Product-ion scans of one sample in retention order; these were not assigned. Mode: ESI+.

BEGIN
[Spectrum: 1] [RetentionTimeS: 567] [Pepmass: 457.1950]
#Mass  height
119.0856  62
191.1504  74
206.1586  67
215.0953  128
239.0956  52
246.1096  54
265.1486  86
265.1787  64
293.2160  116
301.0987  89
308.8000  74
335.1492  999
336.0354  91
345.2544  96
357.1544  54
359.1597  62
376.1736  302
376.1997  84
394.1979  79
411.3192  79
413.6547  74
416.2531  69
416.3026  57
417.2325  124
423.2676  57
427.2122  62
429.2005  62
449.2679  121
END

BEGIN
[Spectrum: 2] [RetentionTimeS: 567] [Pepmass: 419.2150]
#Mass  height
80.9475  232
81.0694  372
89.0042  476
100.1209  999
148.0207  302
149.0650  290
156.0354  255
162.9430  209
165.1021  488
184.0558  232
186.0867  325
194.8609  244
201.0675  290
221.2029  209
241.7247  511
248.1378  209
292.2170  232
309.2757  255
319.1104  430
319.2019  232
319.2152  339
325.2272  349
331.2438  244
335.8242  255
337.1521  244
365.1169  279
379.1024  267
379.1868  755
END

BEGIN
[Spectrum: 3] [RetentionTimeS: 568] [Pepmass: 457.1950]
#Mass  height
93.0798  40
107.0916  87
161.0564  44
181.1089  72
235.0363  56
238.1894  47
239.1367  38
249.1825  45
258.2393  38
268.1194  45
293.2000  40
311.1748  94
313.1428  42
323.1391  53
326.3098  38
334.8407  38
335.1567  999
335.1848  72
338.1898  53
346.2509  58
358.1476  38
365.1265  49
367.1242  56
376.1737  165
377.1993  47
386.3029  45
425.1827  42
430.1975  187
END

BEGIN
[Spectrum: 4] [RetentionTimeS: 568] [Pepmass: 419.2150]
#Mass  height
132.9823  450
148.1136  549
149.1304  500
151.0826  999
157.0624  674
193.0695  475
194.0753  649
214.0829  724
219.1537  849
220.0967  450
235.2023  450
238.1489  500
253.1552  475
272.1567  824
273.1328  599
296.1214  450
338.1440  500
338.1880  624
359.1329  724
359.2483  475
361.2429  450
378.1765  949
378.1885  724
379.2434  450
379.2725  450
402.2765  475
END

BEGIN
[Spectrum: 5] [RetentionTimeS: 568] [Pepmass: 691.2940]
#Mass  height
89.0618  31
119.0464  34
157.1079  55
197.0701  30
213.0741  30
303.2033  33
357.1530  999
358.1535  94
359.2559  27
452.1878  31
481.3339  48
525.3077  28
566.9455  31
575.1825  40
602.2958  36
605.2158  30
612.2747  27
615.3361  55
617.4482  28
619.8507  94
632.3505  28
637.9114  27
639.1354  43
648.3026  33
650.0346  37
650.4818  30
652.0412  53
654.2639  36
END

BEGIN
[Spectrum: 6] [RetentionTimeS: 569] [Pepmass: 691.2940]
#Mass  height
131.8848  39
179.0920  37
205.1452  35
224.1661  53
292.1560  40
357.1417  564
357.1563  999
358.1497  39
358.1619  82
373.1147  39
395.1719  37
398.1778  40
404.3727  39
413.1947  40
431.2454  43
463.2631  92
514.6888  39
525.6427  40
562.3586  47
575.3568  35
583.3010  55
583.3258  151
632.3688  82
649.3491  61
650.3997  43
651.2133  40
673.2662  40
673.6707  40
END

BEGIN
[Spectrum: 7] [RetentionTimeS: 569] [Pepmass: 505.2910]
#Mass  height
80.9532  367
125.0753  253
171.1130  228
186.1133  266
209.1018  291
249.2161  316
264.2745  253
288.1635  240
309.0684  544
333.2510  253
340.7855  481
346.1336  291
377.1970  240
381.0992  620
408.1688  481
417.2853  240
418.1510  367
419.7095  354
423.0864  316
424.2789  544
425.1328  417
426.2014  240
444.2988  999
448.2053  645
464.2794  303
487.3571  303
495.9030  266
505.2878  800
END

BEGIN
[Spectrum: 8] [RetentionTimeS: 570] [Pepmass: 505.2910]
#Mass  height
95.0474  553
109.0575  382
119.0869  425
141.0920  786
144.1020  489
149.0213  510
219.0662  425
223.2157  999
229.1466  574
235.1658  404
261.2015  616
281.1351  510
304.1103  382
339.1411  382
344.1935  553
399.3463  553
412.2229  425
429.9837  510
434.7846  404
435.1508  425
443.3021  574
460.2771  382
465.2270  404
465.2431  871
465.2898  531
466.2107  425
469.3267  404
END

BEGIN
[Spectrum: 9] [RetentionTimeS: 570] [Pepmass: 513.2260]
#Mass  height
88.0411  151
121.0544  108
189.0209  97
191.0792  238
203.1898  194
210.0822  103
213.0355  135
220.1351  97
223.0465  297
283.2644  108
299.2419  113
311.2900  108
318.2177  178
342.1778  130
351.1342  999
357.1531  205
362.2506  238
367.1228  351
369.1348  130
372.7209  108
373.1280  124
373.9742  162
392.1599  194
413.9070  103
414.2221  140
415.1745  243
473.2145  119
495.2648  184
END

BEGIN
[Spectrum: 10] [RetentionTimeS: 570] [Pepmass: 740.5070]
#Mass  height
128.0676  49
285.1359  49
292.8000  46
294.1156  59
295.2243  54
348.2417  46
354.2351  79
396.0260  89
405.1335  56
408.3860  94
420.2187  66
434.2069  122
455.1828  61
538.1859  51
584.8203  135
585.3495  51
628.5308  54
666.2609  105
694.2797  79
695.4485  64
696.4355  71
699.3280  49
699.3873  51
700.3129  54
703.3111  100
723.2988  59
723.3941  46
740.5170  999
END

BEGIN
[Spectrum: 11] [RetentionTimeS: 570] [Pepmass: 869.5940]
#Mass  height
169.0801  444
281.0461  622
361.2469  644
398.2556  799
440.1567  466
458.2224  999
507.1754  533
521.1931  488
534.8221  422
556.2462  555
620.2337  444
645.3237  444
657.2710  400
689.3185  466
697.2341  466
701.3326  732
729.3873  622
747.2425  422
747.2822  466
747.7334  511
770.5986  711
825.0246  422
829.2582  444
829.3731  488
846.5000  622
851.3691  622
853.4802  422
860.0338  466
END

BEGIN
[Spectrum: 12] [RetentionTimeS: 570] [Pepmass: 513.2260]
#Mass  height
177.1079  224
210.0927  472
229.0569  684
241.1850  224
255.0981  224
265.1057  286
284.1522  236
344.1096  249
351.1327  736
351.1450  999
357.1372  547
358.1511  348
359.1435  385
385.1458  261
389.0706  746
412.0774  236
413.1769  410
424.2481  249
431.3277  236
431.3601  224
432.1299  298
445.3042  249
473.2085  236
473.2562  261
483.3504  659
487.0930  236
499.3023  758
END

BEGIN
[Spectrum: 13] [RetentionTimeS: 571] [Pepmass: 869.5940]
#Mass  height
286.9712  50
399.2130  64
415.0984  53
431.2609  67
582.9587  50
604.1622  84
624.3448  112
626.3682  53
656.8001  56
670.4364  56
685.8583  67
714.1972  50
742.3169  70
744.0806  56
747.2394  70
747.9669  115
759.3307  50
764.9502  56
768.7377  50
770.3993  73
785.4304  56
785.9399  59
786.9366  50
810.2249  50
825.3727  87
828.9891  56
834.1818  53
869.5844  999
END

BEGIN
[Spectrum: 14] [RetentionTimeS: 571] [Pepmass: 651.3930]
#Mass  height
175.1141  306
226.1826  371
233.1370  338
249.1063  628
261.1276  306
268.1381  403
275.2044  354
332.2732  322
339.2158  596
357.1584  290
369.2660  387
377.0536  338
416.2371  306
421.3491  306
439.0715  387
487.3093  999
517.8694  290
546.2782  403
557.2594  338
578.3605  290
610.0187  371
610.3353  419
614.3099  290
630.2492  628
END

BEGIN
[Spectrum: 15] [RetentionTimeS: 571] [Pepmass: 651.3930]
#Mass  height
126.9517  574
171.1043  549
191.1875  624
243.9345  624
259.1295  500
269.0868  549
298.1151  599
317.1391  599
335.1351  624
341.2343  500
357.1540  999
369.1912  599
382.1451  599
409.2668  649
450.3125  500
487.1472  824
522.3614  500
552.7639  574
558.2705  974
564.8242  599
565.1356  599
567.2574  500
570.2204  624
584.2982  524
587.2269  574
587.6544  549
606.2427  624
630.8589  624
END

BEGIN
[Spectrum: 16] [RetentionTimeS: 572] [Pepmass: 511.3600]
#Mass  height
89.0603  999
100.1161  94
117.0916  74
133.0875  450
133.0919  176
135.0856  143
139.0363  82
164.1523  90
171.1398  111
175.1290  98
203.1303  78
239.1341  82
241.1998  102
267.1264  90
273.1608  106
288.0176  94
371.2498  156
412.2405  151
430.9034  82
433.3560  147
447.2240  98
454.1682  86
468.7302  151
469.1831  135
471.1820  90
471.3093  450
502.9750  86
511.3599  82
END

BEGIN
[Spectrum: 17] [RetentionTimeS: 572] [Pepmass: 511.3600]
#Mass  height
85.1042  495
87.9915  205
89.0589  850
107.0959  999
130.1167  187
133.0814  551
133.0917  177
151.1110  205
177.1203  299
210.0822  177
220.0876  196
265.1201  187
312.7917  168
343.1570  187
343.1969  205
352.2503  318
371.2271  168
383.1228  224
412.8104  205
414.0888  168
429.1824  430
440.3171  215
458.4011  261
470.2249  187
471.0925  177
494.4107  280
END

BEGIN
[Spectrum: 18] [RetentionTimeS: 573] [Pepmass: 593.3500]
#Mass  height
90.0551  288
147.1012  454
185.2249  288
204.1118  303
217.0457  272
229.2845  363
241.1861  348
245.1120  439
256.1263  378
258.9639  303
259.0814  363
259.1355  272
287.1930  272
335.2245  484
353.2517  378
402.4244  288
413.1899  318
469.2336  454
480.1727  787
513.2708  999
518.0424  424
522.2891  454
535.0807  348
548.9572  469
551.4997  393
559.2515  303
569.2219  288
576.4352  424
END

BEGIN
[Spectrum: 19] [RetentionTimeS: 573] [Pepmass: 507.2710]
#Mass  height
73.0483  389
107.0533  361
165.1246  666
221.1279  361
229.9521  458
265.1529  389
270.2612  416
275.0641  277
280.1279  264
321.1793  250
327.2032  819
332.1664  347
339.1930  389
345.1497  264
360.0216  291
375.2065  999
417.2101  486
419.2751  277
426.1402  305
438.1328  305
449.2939  319
490.2377  250
END

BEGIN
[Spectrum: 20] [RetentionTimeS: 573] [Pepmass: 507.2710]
#Mass  height
162.0149  171
170.9926  179
186.1148  205
195.1026  495
201.1306  239
229.0725  205
258.0767  205
259.1271  171
265.7375  376
274.1198  230
279.2417  248
285.0228  205
341.3347  213
348.2870  188
363.1523  179
375.2383  307
382.3062  418
383.1428  307
389.7076  213
396.0674  179
415.3728  188
419.6612  230
424.9373  282
426.1466  196
457.2278  171
466.2440  179
467.2670  999
490.2608  290
END

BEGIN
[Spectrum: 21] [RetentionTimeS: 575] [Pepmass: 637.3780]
#Mass  height
112.1174  555
119.0975  999
159.1082  578
174.0283  400
195.1218  467
245.9468  400
260.1201  422
271.2130  555
384.9742  489
443.7789  622
450.7538  444
457.6772  555
518.8095  755
553.2137  600
577.4014  467
597.6010  467
601.2859  777
614.8555  755
620.4258  511
631.2631  467
END

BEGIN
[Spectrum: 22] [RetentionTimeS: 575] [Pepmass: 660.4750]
#Mass  height
85.1003  38
87.0491  27
89.0598  363
101.0648  53
131.0747  30
133.0877  999
134.0957  37
135.1050  27
139.1522  26
141.1628  57
141.1736  62
175.0966  36
175.1093  38
177.1115  402
178.1284  25
221.1372  155
223.1547  71
265.1711  68
273.2534  24
371.2365  26
415.2530  48
459.2774  65
503.3078  152
503.3206  62
504.3169  82
555.4241  54
643.4601  255
644.4800  32
END

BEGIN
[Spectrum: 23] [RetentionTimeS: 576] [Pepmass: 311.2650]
#Mass  height
71.0900  244
85.1058  453
95.0869  290
97.0661  244
97.1007  506
97.1090  999
98.1013  232
107.0858  244
109.0998  290
111.1246  697
113.0962  244
121.0585  279
123.1145  267
131.0847  279
152.0938  244
167.0171  267
170.1164  279
172.0868  267
174.1347  267
179.0770  279
183.1472  615
183.1826  279
185.0636  325
185.0968  244
223.1527  267
230.1240  255
271.1686  255
297.0406  743
END

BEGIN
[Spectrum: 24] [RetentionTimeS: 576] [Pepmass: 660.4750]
#Mass  height
71.0846  31
85.0993  28
85.1086  29
87.0418  32
89.0602  216
117.0910  65
131.0748  56
133.0871  999
134.0930  35
134.0991  34
141.1650  153
161.1222  28
175.0989  60
177.1136  339
178.1249  33
221.1326  49
221.1450  208
265.1689  72
273.2435  147
309.1954  46
415.2454  34
459.2795  33
460.2983  27
503.3065  173
643.4611  124
643.4807  47
644.4568  47
660.4803  98
END

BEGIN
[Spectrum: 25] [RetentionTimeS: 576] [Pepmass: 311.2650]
#Mass  height
57.0747  654
67.0580  545
69.0705  854
71.0850  672
73.0294  490
88.0245  363
95.0807  400
95.0927  999
99.0458  363
105.0755  854
109.1034  836
121.0715  763
135.1176  672
156.8955  545
193.1126  672
223.9847  363
225.0766  490
239.1952  672
243.0729  382
248.0960  382
251.0988  436
251.1572  418
264.0923  363
269.1477  454
294.0275  400
294.2314  636
306.1941  382
311.2681  400
END

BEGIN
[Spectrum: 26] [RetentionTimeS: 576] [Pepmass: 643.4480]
#Mass  height
85.1069  188
87.0452  107
89.0595  571
89.0661  507
90.0638  67
133.0859  999
134.0977  258
141.1648  180
157.0814  84
177.1132  373
221.1472  59
257.1136  67
273.2365  115
283.1866  185
296.7938  67
309.1969  84
311.1071  107
315.1642  62
341.0308  79
351.1469  67
421.2200  67
481.9633  59
527.0619  65
541.2248  70
547.1950  81
585.3547  79
603.1854  73
626.2010  95
END

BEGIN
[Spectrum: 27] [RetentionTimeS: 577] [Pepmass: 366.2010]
#Mass  height
112.1100  190
115.0364  323
156.9853  219
173.0200  190
182.1033  285
195.0589  181
199.0261  247
221.0336  181
221.1056  171
232.1255  228
241.0562  190
246.1265  171
250.1740  190
262.1137  181
268.1167  238
273.1346  304
279.1578  457
285.0959  523
297.1861  190
304.8649  228
307.1042  285
309.1715  171
325.2188  999
327.0506  171
327.1300  657
356.3396  209
366.1972  247
END

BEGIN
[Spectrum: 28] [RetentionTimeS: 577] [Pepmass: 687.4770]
#Mass  height
87.0449  123
89.0582  630
98.1052  115
101.0571  60
131.0711  104
133.0882  999
141.1624  110
141.1750  145
177.1110  148
229.2099  90
252.1943  99
345.1306  79
406.2473  285
421.2268  126
421.2481  66
422.2383  129
450.1967  90
457.3162  63
482.1931  85
495.1818  156
533.2615  63
544.7947  93
548.3290  85
570.7767  170
605.9943  71
623.3163  82
641.3795  77
647.2861  66
END

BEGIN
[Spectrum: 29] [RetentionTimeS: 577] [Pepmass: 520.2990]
#Mass  height
135.1147  488
194.1493  488
208.0981  466
217.2019  622
221.1202  666
234.0702  488
243.1271  533
274.0323  488
277.2142  999
309.1577  533
319.0338  444
319.2350  488
322.8670  466
323.8846  444
330.9489  577
363.1805  644
421.3537  466
423.1887  533
432.2538  999
439.1391  488
442.3974  599
461.2791  533
476.3518  488
485.3498  733
491.3616  644
498.3075  555
502.3752  555
503.2430  555
END

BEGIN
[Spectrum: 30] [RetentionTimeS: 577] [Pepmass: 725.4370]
#Mass  height
211.1334  338
296.2212  338
397.1538  387
411.2637  306
413.1171  355
431.2818  483
478.0133  403
479.1305  403
494.9504  387
497.1460  306
520.8188  451
585.8122  371
604.7565  999
619.1580  854
619.6415  403
637.3896  322
643.2927  435
643.3229  306
643.9909  290
650.1597  371
685.4332  306
687.4469  338
695.8723  322
706.9261  322
707.8339  483
708.3468  419
710.8675  306
END

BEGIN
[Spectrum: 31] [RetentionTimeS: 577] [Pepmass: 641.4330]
#Mass  height
101.0600  999
118.0956  76
127.0746  52
133.0827  47
154.0327  45
159.0974  59
211.0854  52
221.2264  47
232.1228  158
244.0936  54
278.1553  109
291.1695  54
304.2829  45
326.1101  45
355.1687  45
388.2344  57
415.1509  61
418.1942  50
425.2237  52
474.1883  45
475.3417  54
512.9886  52
549.9904  97
555.1998  47
555.8833  87
582.9591  52
628.3079  57
641.4423  57
END

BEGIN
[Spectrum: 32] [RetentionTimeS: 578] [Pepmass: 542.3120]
#Mass  height
149.1359  396
177.1176  452
178.1869  433
190.0634  848
221.1720  377
226.2052  509
251.1197  471
283.2682  999
315.1805  377
319.8294  377
323.3156  396
358.1936  415
369.1041  452
373.0582  471
374.0622  377
379.1941  433
379.8021  377
387.2206  396
398.7478  377
420.9396  415
439.7897  377
441.8094  678
447.2402  377
456.1799  528
459.0694  377
481.2770  697
514.3217  377
525.3441  433
END

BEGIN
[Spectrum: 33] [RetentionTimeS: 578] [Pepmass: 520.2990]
#Mass  height
87.0466  428
117.1108  408
194.1157  489
204.1414  367
231.0806  530
251.0956  551
264.1183  469
288.1705  387
293.2097  632
296.1614  387
297.2336  449
301.1449  408
307.1376  510
318.2343  428
322.1469  999
328.2643  612
352.3672  387
373.1426  734
393.1736  428
406.1212  428
415.2149  428
438.3071  387
463.2697  693
485.2001  815
485.2276  897
485.3005  836
485.3208  408
495.6601  469
END

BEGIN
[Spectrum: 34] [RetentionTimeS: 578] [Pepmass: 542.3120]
#Mass  height
102.0648  168
121.0253  265
133.0822  168
186.0798  203
187.0169  168
195.1182  212
201.0939  212
223.1603  212
296.0193  186
303.2644  283
319.1792  239
323.0783  177
349.1195  301
359.2301  230
369.2135  478
380.6909  256
403.7119  318
404.1943  221
413.2233  389
419.0998  999
419.7692  256
461.1104  265
481.2630  221
492.5122  177
501.2592  248
507.3483  230
514.3075  186
532.4982  212
END

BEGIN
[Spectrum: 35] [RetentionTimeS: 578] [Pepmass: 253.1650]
#Mass  height
113.0638  25
129.0707  31
136.1102  27
141.0717  42
149.0251  30
154.0768  29
155.0873  999
156.0860  35
167.0850  27
169.0992  24
169.1131  53
171.1126  21
172.1675  49
182.1080  31
197.1297  258
197.1403  151
198.1255  22
198.1352  64
210.1390  21
211.1510  62
224.0723  30
225.1512  29
253.1662  24
END

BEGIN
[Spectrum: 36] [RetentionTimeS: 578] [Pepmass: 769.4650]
#Mass  height
115.0819  25
239.1034  19
254.2046  10
321.1497  12
388.1349  10
391.2842  11
398.3109  11
407.0479  11
470.0615  9
488.9612  9
498.2232  9
509.5811  11
531.3831  9
553.2739  10
559.9166  13
560.2139  15
567.4596  9
664.6331  13
687.2841  9
691.5397  10
696.2477  9
723.1813  9
729.0383  9
733.3021  10
750.2578  14
769.4747  999
END

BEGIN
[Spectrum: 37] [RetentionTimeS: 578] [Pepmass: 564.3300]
#Mass  height
88.0443  434
124.0766  391
155.0348  500
191.9406  391
211.1720  413
214.1672  608
246.2486  456
257.9732  521
299.2698  478
321.2111  521
369.3048  630
371.1745  391
378.9474  456
380.1968  434
398.2121  716
410.2617  391
427.1973  391
427.2068  919
441.7998  434
442.8292  565
454.7788  738
466.0834  500
479.0721  456
480.1038  543
506.3120  456
519.3031  803
525.9080  434
554.2155  999
END

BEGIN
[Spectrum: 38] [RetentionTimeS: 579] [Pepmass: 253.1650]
#Mass  height
109.0999  31
129.0737  26
137.0975  22
155.0854  999
155.0963  227
156.0820  26
156.0891  64
168.0570  31
169.0997  39
170.0497  22
181.0980  25
182.1067  71
182.1162  51
195.1139  69
197.0356  22
197.1332  332
198.1383  29
211.1502  42
212.1533  25
END

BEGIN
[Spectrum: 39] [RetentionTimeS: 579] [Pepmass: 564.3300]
#Mass  height
87.0497  540
125.0959  513
159.1203  810
166.0930  513
189.0677  621
235.1542  486
245.0715  540
247.1676  486
325.2212  648
327.0124  729
329.1545  513
353.0799  648
355.0864  486
376.0201  486
397.3606  486
411.1182  837
411.2514  540
417.1169  486
417.1532  486
418.2274  594
428.2261  999
429.2034  648
441.8039  621
442.1580  540
442.7992  567
488.2247  540
518.3455  648
546.1713  513
END

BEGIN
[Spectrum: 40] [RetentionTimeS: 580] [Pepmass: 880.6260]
#Mass  height
89.0603  55
117.0857  18
117.0945  16
131.0692  32
131.0747  19
133.0851  123
141.1625  17
175.0943  17
177.1150  32
178.1197  26
221.1357  28
221.1443  39
221.1551  28
222.1402  20
273.2386  17
274.2476  15
309.1789  21
309.1977  16
353.2230  30
353.2372  41
361.3109  15
452.2779  19
705.4685  44
863.5948  103
864.6001  98
864.6365  73
865.5970  24
880.6229  999
END

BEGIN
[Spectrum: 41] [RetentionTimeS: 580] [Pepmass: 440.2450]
#Mass  height
87.0514  982
89.0528  376
89.0603  418
100.1164  627
133.0779  460
133.0851  748
133.0909  999
142.1677  857
160.0785  439
161.1212  857
173.1319  418
177.1125  480
234.2259  815
243.1250  564
253.0289  815
257.1446  439
257.1538  418
264.1109  564
299.2732  501
308.2907  439
340.1681  480
341.2277  752
354.1783  397
357.8134  564
358.1542  501
359.1552  439
359.1944  460
399.1801  710
END

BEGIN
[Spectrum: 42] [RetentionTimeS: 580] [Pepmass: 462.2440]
#Mass  height
57.0706  175
87.0466  182
89.0628  310
102.0718  513
102.9771  149
124.0814  304
133.0901  142
133.1068  169
161.1347  142
171.1280  338
177.0203  149
185.0497  364
202.0319  175
244.0883  142
291.1900  189
292.1945  209
301.1633  243
321.2184  155
336.1754  162
338.8788  196
352.1611  142
380.1151  230
387.2413  169
396.2255  149
401.3508  155
418.2370  290
440.2515  999
445.1960  155
END

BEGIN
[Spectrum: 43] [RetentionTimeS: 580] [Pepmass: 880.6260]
#Mass  height
89.0588  44
89.0672  18
113.0564  15
117.0944  18
133.0864  162
175.1022  21
177.1116  80
177.1192  63
203.7739  16
221.1336  31
221.1415  18
223.1513  15
273.2515  59
285.1974  15
309.1827  18
371.2326  17
397.2503  31
449.3591  20
607.4423  16
682.2807  16
724.7054  32
863.5782  39
863.6094  151
863.6544  16
864.5745  37
864.5995  65
864.6403  21
880.6240  999
END

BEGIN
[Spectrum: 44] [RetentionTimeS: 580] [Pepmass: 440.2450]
#Mass  height
69.0733  123
80.0536  173
87.0492  128
89.0627  999
102.0690  759
131.0344  112
131.0809  156
133.0818  497
140.9892  184
149.1434  123
154.9215  201
155.1306  195
168.1428  128
179.0891  156
216.0821  106
217.1928  112
218.9831  117
231.0748  123
233.0655  246
260.0674  128
276.0912  179
304.8370  140
339.1066  156
340.1201  151
341.9641  117
395.1931  112
399.1763  512
399.2371  257
END

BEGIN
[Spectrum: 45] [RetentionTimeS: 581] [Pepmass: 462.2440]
#Mass  height
73.0695  593
87.0530  252
89.0594  417
102.0636  274
107.0511  274
113.0605  274
133.0884  999
177.1564  461
184.0853  263
193.2050  263
205.0442  395
216.0280  252
239.1547  252
261.0392  448
261.0528  781
264.0679  450
296.1328  417
301.1366  263
308.1207  615
329.1747  351
338.1876  395
342.2922  395
359.0350  329
365.1687  263
380.0976  274
418.2372  373
440.7668  373
445.2868  285
END

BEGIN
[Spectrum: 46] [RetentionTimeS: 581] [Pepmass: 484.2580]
#Mass  height
89.0590  441
89.0637  149
102.0696  488
124.0771  143
124.0828  326
133.0885  908
135.0859  240
145.0199  214
149.0977  149
156.1440  169
165.1316  227
175.1100  182
177.1109  246
211.0432  156
220.1341  162
233.0620  136
233.0762  188
247.2448  136
261.0482  136
281.0968  136
313.2466  136
397.3015  143
413.3082  143
429.2650  175
440.2508  396
441.3336  208
462.2664  999
467.2104  227
END

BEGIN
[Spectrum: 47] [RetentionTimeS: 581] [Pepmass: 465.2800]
#Mass  height
84.0909  67
89.0604  233
114.0755  221
117.0997  64
133.0885  604
144.0753  86
177.1147  169
188.1061  211
231.1767  126
243.2392  77
279.2055  67
319.2116  104
330.2142  92
334.0275  165
349.1855  92
357.2825  77
359.2443  92
373.1734  74
376.3193  999
377.3089  86
378.3215  92
384.3566  80
406.2355  67
407.2958  113
END

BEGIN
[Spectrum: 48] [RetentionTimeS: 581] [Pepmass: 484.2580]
#Mass  height
73.0342  416
89.0493  274
89.0652  261
102.0663  350
106.0931  274
121.0932  216
124.0792  208
131.0671  416
133.0808  822
133.0877  999
160.0369  250
177.1062  349
188.1309  274
201.0463  399
244.1726  241
265.1858  250
287.1685  432
318.8188  424
324.2034  374
330.9335  225
344.1057  424
345.0743  250
359.1901  241
368.2028  266
374.2145  308
421.3064  308
462.2604  682
463.2658  391
END

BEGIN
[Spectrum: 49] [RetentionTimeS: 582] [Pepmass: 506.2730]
#Mass  height
80.0620  125
89.0579  90
89.0651  281
102.0680  203
133.0804  138
133.0898  999
155.1072  391
166.0846  117
175.0965  94
177.1140  223
201.1701  160
207.0896  94
217.0418  102
234.0921  156
277.0948  149
285.6869  145
291.1843  94
295.2396  98
321.1239  124
345.2133  125
369.1466  109
383.1245  109
383.8026  106
424.1447  94
468.2871  109
476.8142  149
483.2834  106
484.2696  348
END

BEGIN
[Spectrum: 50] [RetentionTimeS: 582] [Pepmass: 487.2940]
#Mass  height
71.0860  69
85.1017  69
89.0599  108
114.0814  108
117.0897  72
127.0739  69
133.0799  78
133.0875  328
144.0803  382
162.1613  69
165.1638  84
166.0951  153
196.1018  90
239.1651  81
260.0760  72
266.2119  66
317.1804  144
365.1483  999
371.1657  84
371.1739  214
419.2270  93
447.2908  87
END

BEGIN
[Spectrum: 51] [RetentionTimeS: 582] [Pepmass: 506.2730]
#Mass  height
89.0594  999
111.0669  142
111.0744  145
124.0797  117
125.0198  122
133.0842  218
133.0915  517
141.1635  177
146.0993  127
177.1092  335
177.1173  198
211.1140  122
221.1324  122
233.0741  122
233.0824  142
233.8649  213
263.0276  218
304.1223  132
386.0880  122
420.2394  112
425.1749  142
440.2562  122
454.2686  132
462.2625  313
462.2772  231
476.3022  228
493.7483  112
506.2679  390
END

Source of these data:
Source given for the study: cover crops
Preparation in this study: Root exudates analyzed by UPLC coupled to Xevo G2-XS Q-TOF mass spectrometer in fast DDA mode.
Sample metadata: material: root exudate
Project: CoverCrop RootExudates LCMS/MS DDA
Keywords: cover crops
